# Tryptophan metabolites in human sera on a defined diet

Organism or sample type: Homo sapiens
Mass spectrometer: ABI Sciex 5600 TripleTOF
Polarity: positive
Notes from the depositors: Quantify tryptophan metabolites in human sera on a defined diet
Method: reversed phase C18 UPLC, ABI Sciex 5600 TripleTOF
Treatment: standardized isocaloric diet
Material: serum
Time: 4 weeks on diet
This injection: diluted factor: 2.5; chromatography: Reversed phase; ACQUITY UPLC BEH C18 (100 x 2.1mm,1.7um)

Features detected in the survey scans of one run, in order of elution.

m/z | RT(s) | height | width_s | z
279.189 | 798 | 4.0e3 | 7 | -
489.365 | 798 | 2.9e3 | 14 | -
60.048 | 798 | 1.7e3 | 78 | -
171.119 | 798 | 1.2e3 | 9 | -
468.364 | 800 | 1.6e4 | 12 | -
469.368 | 800 | 8.4e3 | 12 | -
278.279 | 800 | 4.6e3 | 18 | 1
318.277 | 800 | 2.9e3 | 21 | 1
357.344 | 800 | 2.0e3 | 34 | 2
450.353 | 800 | 1.5e3 | 12 | -
261.250 | 800 | 1.3e3 | 12 | 1
423.249 | 800 | 1.0e3 | 9 | -
461.346 | 800 | 9.8e2 | 12 | -
343.326 | 800 | 8.2e2 | 34 | 2
371.863 | 800 | 7.8e2 | 62 | 2
475.382 | 803 | 2.2e3 | 9 | -
296.329 | 803 | 2.1e3 | 12 | 1
498.371 | 803 | 1.4e3 | 11 | 2
417.333 | 803 | 9.4e2 | 18 | -
411.820 | 803 | 7.5e2 | 32 | 1
476.339 | 805 | 4.4e3 | 18 | 1
353.271 | 805 | 1.7e3 | 11 | -
275.193 | 805 | 1.3e3 | 7 | -
480.368 | 805 | 1.1e3 | 9 | -
451.859 | 805 | 8.8e2 | 9 | 2
358.348 | 805 | 8.1e2 | 11 | -
473.875 | 805 | 7.8e2 | 14 | 2
337.205 | 805 | 7.0e2 | 18 | -
294.276 | 807 | 3.1e3 | 9 | 1
429.424 | 807 | 2.0e3 | 25 | 1
454.339 | 807 | 2.0e3 | 16 | 2
431.349 | 807 | 1.9e3 | 9 | -
410.306 | 807 | 1.8e3 | 11 | 2
331.301 | 807 | 1.0e3 | 14 | -
429.845 | 807 | 8.2e2 | 9 | 2
421.329 | 807 | 8.1e2 | 9 | 2
432.822 | 807 | 7.7e2 | 11 | -
271.293 | 807 | 7.1e2 | 16 | 1
433.327 | 807 | 7.0e2 | 9 | -
270.273 | 807 | 7.0e2 | 14 | -
